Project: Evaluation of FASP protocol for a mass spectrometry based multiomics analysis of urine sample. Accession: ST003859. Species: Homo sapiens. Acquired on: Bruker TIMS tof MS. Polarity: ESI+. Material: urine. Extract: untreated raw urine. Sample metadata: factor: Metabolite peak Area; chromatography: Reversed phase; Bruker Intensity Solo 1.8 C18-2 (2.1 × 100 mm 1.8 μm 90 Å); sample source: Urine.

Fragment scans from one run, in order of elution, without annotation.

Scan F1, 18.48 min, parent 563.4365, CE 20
<peaks>
195.1221: 11
213.9028: 4
217.9004: 4
219.0575: 11
256.2253: 4
288.1549: 18
310.3049: 13
311.8708: 4
321.8755: 4
333.1617: 4
335.0003: 4
351.9638: 4
363.1860: 4
369.0805: 4
384.1913: 18
397.0979: 12
422.1453: 4
485.9807: 4
561.3656: 14
563.4337: 100
</peaks>

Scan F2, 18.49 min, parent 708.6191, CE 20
<peaks>
46.0650: 88
120.9652: 14
121.0998: 15
161.1302: 20
165.1584: 16
175.1479: 12
201.1618: 13
215.1714: 14
233.2245: 13
277.2143: 21
295.2223: 100
296.2140: 13
296.2252: 17
337.2247: 8
341.2023: 11
369.3467: 71
369.3695: 15
481.3940: 11
495.2547: 8
663.4391: 12
663.5591: 8
664.3992: 9
664.5601: 9
665.4431: 10
706.4688: 19
706.5266: 17
706.5651: 15
708.6203: 17
</peaks>

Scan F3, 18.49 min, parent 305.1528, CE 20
<peaks>
53.2028: 6
58.0651: 46
58.0794: 12
58.5361: 7
72.2262: 6
77.3372: 6
80.1249: 6
86.0014: 6
94.5910: 6
117.6282: 6
121.8499: 29
212.2316: 16
231.5886: 6
275.1340: 6
300.6926: 6
305.1547: 100
</peaks>

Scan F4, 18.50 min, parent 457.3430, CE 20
<peaks>
44.0586: 3
79.0522: 4
100.8865: 1
128.0499: 1
152.8068: 1
163.0123: 3
168.9719: 1
176.0231: 1
190.2131: 1
191.1046: 3
241.8802: 1
256.2102: 1
267.2706: 3
290.3179: 1
315.1768: 2
345.2122: 2
356.4126: 1
368.7726: 1
396.9881: 1
429.7817: 4
431.2880: 1
434.9580: 1
440.3865: 3
449.3213: 3
457.3440: 100
</peaks>

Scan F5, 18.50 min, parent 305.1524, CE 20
<peaks>
41.0383: 5
58.0647: 20
64.7922: 5
65.8089: 4
99.5334: 4
106.4356: 4
112.9002: 4
113.3566: 4
149.2163: 4
150.1181: 4
176.1149: 4
178.3076: 4
181.5268: 4
212.2322: 15
234.9638: 4
241.5723: 4
245.5459: 4
273.6526: 4
276.9986: 4
281.6427: 4
297.1057: 4
305.1552: 100
</peaks>

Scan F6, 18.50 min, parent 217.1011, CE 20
<peaks>
44.0608: 33
119.8615: 33
119.9235: 33
144.1568: 33
148.1584: 33
173.8735: 33
178.9504: 33
217.1027: 100
</peaks>

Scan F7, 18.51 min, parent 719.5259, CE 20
<peaks>
40.9612: 12
78.1007: 6
161.1304: 57
184.0707: 23
215.1741: 21
223.2270: 7
278.2056: 30
348.1820: 7
349.2307: 53
350.1995: 17
351.2115: 90
352.1697: 43
353.2232: 100
367.3348: 21
367.7766: 34
369.3418: 33
426.2224: 9
440.3404: 17
447.2866: 24
587.4698: 19
684.4244: 9
717.3306: 14
717.4686: 13
717.5079: 62
717.5666: 19
717.6288: 19
717.9902: 33
719.5350: 92
</peaks>

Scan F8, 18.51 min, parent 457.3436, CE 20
<peaks>
46.0271: 3
60.0439: 3
105.0697: 2
212.9532: 1
219.0922: 2
237.9901: 1
261.1240: 2
266.8516: 2
273.2552: 2
301.1348: 2
315.1542: 1
315.1713: 1
359.3121: 2
369.3469: 2
374.2159: 2
457.3430: 100
</peaks>

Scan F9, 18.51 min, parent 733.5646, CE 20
<peaks>
57.8932: 11
109.0997: 14
111.0406: 15
134.1356: 3
135.0006: 4
136.9481: 3
149.0972: 15
156.9062: 3
184.0699: 8
195.0956: 20
278.8589: 3
288.3503: 3
288.9618: 3
300.0824: 3
315.1933: 5
333.1984: 12
349.2331: 11
365.2253: 77
365.2570: 4
366.2320: 14
369.3457: 7
434.8466: 3
476.2418: 13
585.2789: 4
731.5371: 4
731.5724: 9
731.6106: 5
733.5616: 100
</peaks>

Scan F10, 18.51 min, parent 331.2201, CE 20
<peaks>
46.0688: 100
108.1254: 13
125.9210: 13
176.1858: 13
184.0768: 13
202.9867: 13
247.8616: 13
248.8722: 13
273.2211: 42
275.3217: 13
285.1512: 13
331.2158: 91
</peaks>

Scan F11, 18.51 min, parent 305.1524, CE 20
<peaks>
40.1457: 3
44.6533: 3
48.1636: 3
56.0483: 12
58.0650: 56
74.5392: 3
81.9700: 14
91.0511: 14
92.0557: 18
95.3477: 3
106.0209: 3
111.8040: 3
121.1141: 3
122.0676: 19
135.9163: 3
162.1569: 3
212.2354: 9
244.2246: 24
305.1529: 100
</peaks>

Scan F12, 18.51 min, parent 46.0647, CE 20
<peaks>
42.3644: 100
</peaks>

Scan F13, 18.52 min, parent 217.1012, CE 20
<peaks>
85.9883: 10
132.9115: 10
133.1472: 10
153.8597: 10
179.8219: 10
192.8559: 10
200.1528: 10
217.1010: 100
</peaks>

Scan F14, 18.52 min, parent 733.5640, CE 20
<peaks>
72.0795: 9
85.0984: 8
151.0869: 7
184.0697: 43
195.0976: 6
237.0596: 2
254.9840: 2
306.2149: 2
333.2126: 11
341.9400: 2
348.2263: 7
351.2533: 12
365.2244: 99
365.2550: 9
366.2289: 10
368.2322: 8
369.3437: 14
459.1751: 8
495.2567: 5
532.1147: 2
552.3753: 6
577.5123: 11
616.3098: 7
672.6433: 9
676.3619: 7
731.5389: 8
731.5684: 18
733.5668: 100
</peaks>

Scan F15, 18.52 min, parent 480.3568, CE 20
<peaks>
46.0642: 100
54.0001: 18
170.9922: 17
239.1473: 21
265.0449: 24
266.1176: 11
389.3086: 24
415.3136: 9
418.2542: 20
439.1512: 26
441.0911: 6
478.4599: 17
</peaks>

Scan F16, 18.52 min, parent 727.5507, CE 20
<peaks>
46.0647: 100
60.0547: 5
121.0988: 4
163.1493: 6
184.0703: 9
230.1267: 6
275.1733: 4
283.2616: 4
317.2054: 9
342.2080: 5
357.1996: 5
358.2033: 5
359.2115: 18
367.3313: 5
369.3415: 7
370.3491: 3
426.2573: 9
561.4110: 5
569.3888: 4
571.4582: 5
591.4990: 5
725.5144: 5
725.5385: 8
727.5536: 20
</peaks>

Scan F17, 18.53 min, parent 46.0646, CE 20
<peaks>
40.3032: 100
</peaks>

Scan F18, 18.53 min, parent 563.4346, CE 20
<peaks>
60.9290: 6
62.0939: 6
87.0878: 6
134.0990: 34
134.1793: 6
140.9554: 6
185.1488: 18
195.0956: 38
208.0155: 6
216.2609: 6
264.2627: 23
288.2435: 6
291.1489: 25
298.2117: 33
298.3528: 15
323.2304: 6
323.6826: 6
335.8293: 6
346.1438: 6
351.3684: 6
355.1828: 16
419.2247: 6
431.2715: 30
446.4168: 6
509.0044: 6
561.3849: 45
561.4402: 8
563.4333: 100
</peaks>

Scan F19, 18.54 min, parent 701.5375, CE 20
<peaks>
73.0583: 2
74.0960: 4
109.0988: 2
147.1134: 5
149.0954: 3
161.1319: 4
176.1480: 2
184.0719: 2
195.0955: 3
215.1804: 3
219.2104: 2
223.0617: 3
287.2702: 4
295.2262: 3
317.2024: 6
331.1819: 4
332.1781: 2
333.1981: 85
334.1991: 12
335.2147: 66
335.2855: 3
336.2150: 8
347.9831: 4
369.3430: 5
434.3284: 2
632.4738: 2
699.5240: 7
701.5372: 100
</peaks>

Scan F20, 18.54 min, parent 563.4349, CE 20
<peaks>
43.0299: 4
46.0611: 4
92.9716: 4
135.8302: 4
163.9592: 4
227.9815: 4
255.8230: 4
256.9680: 4
295.2209: 11
309.0788: 16
320.2195: 4
322.2534: 4
324.2258: 4
331.3911: 4
336.3133: 4
337.4040: 22
378.8062: 4
382.3076: 4
398.0033: 4
454.7876: 4
464.3767: 19
495.2856: 10
561.3886: 23
563.4340: 100
</peaks>

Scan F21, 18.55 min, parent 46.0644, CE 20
<peaks>
42.7664: 100
</peaks>

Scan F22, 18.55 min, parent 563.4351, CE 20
<peaks>
128.0804: 27
130.1576: 14
160.0980: 4
162.1409: 4
195.0976: 38
231.1244: 15
294.7913: 4
304.7178: 4
338.2704: 4
364.7873: 4
372.7371: 4
376.8265: 4
379.0754: 4
435.7904: 17
445.1292: 4
445.5107: 4
449.4938: 4
502.9412: 19
514.2446: 4
561.3547: 14
561.3920: 10
563.4324: 100
</peaks>

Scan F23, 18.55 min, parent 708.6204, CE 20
<peaks>
46.0648: 100
47.0645: 5
81.0676: 4
135.1133: 9
137.1320: 10
147.1176: 4
149.1301: 6
161.1319: 6
175.1465: 4
189.1626: 5
191.0650: 10
202.1615: 5
210.1378: 5
231.2084: 4
233.2224: 9
241.1920: 5
253.0457: 5
264.7664: 4
295.2211: 7
369.3473: 23
370.3465: 24
377.2625: 3
558.9471: 4
563.4338: 6
643.5143: 5
706.5549: 5
706.5754: 5
708.6221: 13
</peaks>

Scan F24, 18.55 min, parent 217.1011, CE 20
<peaks>
60.3745: 25
69.5191: 25
96.6443: 25
101.4493: 25
108.6540: 25
124.2476: 25
126.4295: 25
154.2558: 25
190.0852: 25
201.2928: 25
210.4162: 25
217.1001: 100
</peaks>

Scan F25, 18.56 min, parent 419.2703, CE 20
<peaks>
45.0321: 7
88.0230: 3
130.0178: 3
233.1361: 4
292.1224: 3
303.9282: 1
329.6823: 1
372.3180: 4
388.1600: 5
419.2699: 100
</peaks>

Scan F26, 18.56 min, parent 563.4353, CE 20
<peaks>
40.9603: 11
60.0440: 14
173.9233: 2
195.0948: 13
220.8709: 2
261.2614: 2
269.2839: 2
327.2037: 8
337.9878: 7
338.3455: 11
346.9396: 2
407.2785: 3
431.8039: 2
444.4005: 5
508.6640: 2
517.4362: 6
539.7521: 2
558.8475: 2
561.4169: 7
563.4332: 100
</peaks>

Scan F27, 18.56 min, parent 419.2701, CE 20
<peaks>
41.0378: 4
61.9860: 3
129.1445: 3
149.0186: 4
159.0773: 1
171.0585: 2
172.1133: 2
175.1509: 3
199.2066: 1
207.1549: 4
238.1426: 1
301.1323: 2
308.1708: 1
333.1589: 4
350.1975: 2
374.8034: 1
419.2704: 100
</peaks>

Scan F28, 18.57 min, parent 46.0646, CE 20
<peaks>
41.6229: 100
43.6694: 100
</peaks>

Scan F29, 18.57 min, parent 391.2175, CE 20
<peaks>
40.9602: 28
43.0549: 23
45.0329: 91
46.0643: 100
46.4853: 8
57.0485: 5
59.7946: 5
89.0569: 15
96.7556: 5
124.7000: 5
133.8300: 5
149.0214: 49
251.0418: 16
260.8907: 5
261.9936: 5
264.4774: 5
285.1193: 5
294.1170: 5
333.1697: 21
335.3168: 5
346.2234: 20
363.6954: 5
391.2156: 39
</peaks>

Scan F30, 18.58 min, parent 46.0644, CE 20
<peaks>
40.2394: 100
</peaks>

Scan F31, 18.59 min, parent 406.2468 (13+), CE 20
<peaks>
41.0387: 16
43.0536: 25
44.0489: 7
45.0331: 64
103.0532: 13
118.0630: 12
123.0765: 17
164.1024: 11
167.0849: 14
174.5581: 12
181.0890: 17
194.0929: 9
196.1099: 81
198.2427: 11
206.1512: 10
210.1235: 4
226.0708: 12
263.0536: 19
328.2031: 12
360.3190: 51
360.3395: 9
361.3211: 5
374.1797: 6
390.2160: 45
391.2162: 18
391.2376: 21
393.2328: 3
406.2484: 100
</peaks>

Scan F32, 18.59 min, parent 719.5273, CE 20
<peaks>
40.9613: 24
54.0407: 3
60.0442: 14
64.8890: 3
67.0528: 17
74.8897: 3
80.0265: 3
89.0108: 3
201.1615: 15
225.1052: 17
235.1658: 13
276.1993: 15
333.1985: 15
349.2312: 20
350.2286: 11
351.2058: 8
352.2140: 28
353.2229: 84
353.3307: 17
354.2246: 16
369.3516: 12
369.3629: 14
529.7967: 6
631.2624: 8
631.4282: 10
717.5145: 60
717.5652: 33
719.5280: 100
</peaks>

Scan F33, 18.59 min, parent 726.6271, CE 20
<peaks>
46.0643: 100
47.0682: 11
60.0538: 4
62.0592: 3
62.0655: 4
189.1636: 4
277.2099: 3
341.2055: 4
357.2007: 3
359.2142: 8
360.2182: 3
361.2323: 3
367.3407: 2
369.3450: 9
370.3482: 5
684.4846: 4
686.5427: 2
686.5870: 2
687.3073: 2
724.5244: 2
724.6127: 5
726.6330: 10
</peaks>

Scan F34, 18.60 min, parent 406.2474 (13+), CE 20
<peaks>
45.0324: 51
46.0649: 14
71.0883: 9
119.0846: 10
133.0857: 10
134.0951: 7
164.1036: 7
180.0912: 10
181.0842: 11
195.1209: 24
196.1080: 72
197.1130: 11
236.1598: 17
250.1763: 17
273.1429: 14
288.1746: 10
298.1529: 10
321.3400: 7
359.3056: 5
360.3198: 28
361.3208: 14
374.1890: 10
375.1863: 11
390.2172: 22
391.2378: 13
406.2477: 100
407.7722: 5
408.2525: 12
</peaks>

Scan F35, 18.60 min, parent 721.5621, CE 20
<peaks>
40.9617: 34
43.0277: 30
43.0351: 5
46.0643: 56
47.0768: 5
81.0672: 28
90.9579: 5
105.0678: 21
108.8720: 5
119.0819: 17
120.1439: 5
147.1197: 29
157.9317: 5
177.0715: 5
235.2343: 20
351.2067: 17
353.2220: 68
353.2570: 17
354.2202: 12
357.2017: 18
369.3651: 26
370.3538: 39
571.2643: 9
664.4427: 25
666.6537: 12
719.5338: 83
719.5751: 16
721.5635: 100
</peaks>

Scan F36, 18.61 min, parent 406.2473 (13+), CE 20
<peaks>
45.0322: 6
46.0643: 15
81.0165: 8
103.0529: 11
105.0685: 6
118.0619: 6
142.0770: 4
178.0744: 9
195.0930: 5
195.1193: 6
196.1091: 51
197.1124: 16
197.9599: 3
236.1579: 6
250.1687: 7
266.1741: 5
303.1257: 7
360.3174: 21
361.3257: 8
362.3293: 2
374.1830: 6
375.1928: 6
376.1982: 7
390.2160: 9
391.2341: 6
392.2220: 3
406.2459: 100
408.2583: 4
</peaks>

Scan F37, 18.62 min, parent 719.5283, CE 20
<peaks>
40.9615: 19
42.9701: 5
59.0606: 22
60.0539: 33
109.1001: 8
110.0329: 5
112.0834: 5
213.8775: 5
317.2066: 16
349.2317: 28
350.1934: 19
351.2130: 46
352.2116: 18
352.2283: 16
353.2226: 87
363.2396: 26
369.3425: 26
383.3413: 19
385.1591: 13
449.2867: 17
479.3358: 8
631.4422: 17
662.4633: 18
700.5317: 8
717.4087: 12
717.5331: 62
717.5597: 47
719.5228: 100
</peaks>

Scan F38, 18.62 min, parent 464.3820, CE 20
<peaks>
46.0647: 5
47.0694: 2
151.1466: 1
186.0847: 2
199.0915: 1
215.0864: 1
304.9536: 1
337.1617: 1
359.2122: 1
420.2255: 1
421.3390: 1
464.3821: 100
</peaks>

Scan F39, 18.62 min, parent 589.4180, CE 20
<peaks>
43.9503: 3
81.0703: 3
82.0868: 3
103.9595: 3
115.8434: 3
129.0509: 10
200.8248: 3
250.1786: 8
259.8661: 3
302.9371: 3
320.2275: 10
335.7659: 3
369.7512: 3
383.3655: 3
385.3347: 15
398.7719: 3
403.2221: 9
416.0419: 10
460.4091: 3
483.0230: 11
501.2894: 3
519.2394: 3
521.6453: 3
536.1868: 3
538.4376: 14
540.7750: 3
587.3849: 7
589.4205: 100
</peaks>

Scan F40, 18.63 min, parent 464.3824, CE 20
<peaks>
46.0644: 2
219.2062: 2
243.1017: 2
306.3110: 2
307.2410: 1
368.3313: 1
377.1821: 1
379.1880: 1
462.8535: 2
464.3828: 100
</peaks>

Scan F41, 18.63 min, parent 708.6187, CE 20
<peaks>
45.0437: 7
46.0644: 100
91.0597: 6
125.1300: 4
147.1139: 4
163.1472: 4
175.1389: 7
186.0735: 6
201.1546: 6
215.1787: 4
221.1531: 5
225.1068: 7
243.2096: 6
247.2407: 3
277.2113: 13
278.2135: 6
295.2219: 24
297.2309: 4
299.2662: 5
369.3468: 39
370.3466: 6
372.2058: 4
375.2446: 5
495.2552: 4
519.3145: 3
572.2876: 3
706.5684: 3
708.6159: 16
</peaks>

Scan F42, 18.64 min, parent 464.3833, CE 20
<peaks>
46.0634: 1
74.0950: 3
83.0838: 2
147.1120: 1
192.0490: 2
215.0860: 1
320.1356: 1
421.3577: 2
435.3904: 2
464.3821: 100
</peaks>

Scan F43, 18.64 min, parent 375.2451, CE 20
<peaks>
85.0145: 1
112.9537: 1
225.7373: 1
235.0722: 1
248.0971: 4
249.2045: 1
254.2542: 4
271.1498: 4
296.2395: 1
375.2440: 100
</peaks>

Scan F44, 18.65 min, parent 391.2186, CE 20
<peaks>
43.0536: 85
45.0326: 100
49.0941: 15
58.0729: 97
59.3409: 15
70.7696: 15
77.1176: 15
117.8055: 16
133.0829: 90
151.9163: 15
158.6376: 15
200.5398: 15
204.0837: 98
206.2647: 15
209.6372: 15
251.1410: 80
252.2957: 16
255.9034: 15
265.9517: 15
280.2938: 15
301.8192: 15
335.3916: 15
361.4867: 15
364.1451: 15
</peaks>

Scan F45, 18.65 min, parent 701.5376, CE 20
<peaks>
46.0635: 3
57.0733: 3
73.0470: 3
109.0983: 4
147.1155: 3
165.1549: 3
177.1618: 3
204.0611: 3
219.2042: 2
224.0714: 3
300.2727: 2
317.2310: 2
332.1866: 3
333.1997: 61
334.2063: 3
335.2137: 47
336.2191: 9
337.2303: 2
369.3461: 3
375.2199: 2
421.2797: 3
424.3955: 2
446.2929: 2
452.7654: 2
643.5316: 3
683.0750: 3
699.5291: 2
701.5377: 100
</peaks>

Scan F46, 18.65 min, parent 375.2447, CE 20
<peaks>
62.0593: 11
63.0088: 1
84.0752: 1
156.1099: 1
167.1097: 1
174.2032: 1
176.1357: 1
188.0625: 11
211.9511: 1
227.0752: 7
228.8461: 1
252.7302: 1
276.8521: 1
289.8950: 1
325.3135: 1
343.2549: 1
344.9113: 6
375.2463: 100
</peaks>

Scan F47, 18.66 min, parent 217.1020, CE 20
<peaks>
56.0496: 42
70.0916: 7
163.1511: 7
165.0296: 7
217.1021: 100
</peaks>

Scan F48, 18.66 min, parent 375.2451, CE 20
<peaks>
45.0343: 3
48.8983: 1
98.0462: 1
108.0274: 1
111.0276: 1
188.0843: 5
195.1259: 4
278.9272: 1
284.9442: 1
321.6781: 1
328.2057: 1
344.0125: 1
359.7764: 1
375.2451: 100
</peaks>

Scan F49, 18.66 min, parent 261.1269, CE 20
<peaks>
47.0477: 6
62.0146: 6
66.8997: 6
69.0742: 6
96.9536: 6
123.0783: 50
131.9839: 15
158.0166: 6
166.0346: 6
194.1415: 6
223.9038: 6
252.1634: 6
261.1273: 100
</peaks>

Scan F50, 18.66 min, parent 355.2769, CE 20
<peaks>
58.0656: 45
91.8595: 10
124.1355: 10
275.1053: 10
315.1937: 10
347.3291: 10
347.8272: 10
355.2762: 100
</peaks>

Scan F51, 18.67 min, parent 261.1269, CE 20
<peaks>
123.1153: 30
218.7597: 5
220.0520: 23
261.1255: 100
</peaks>
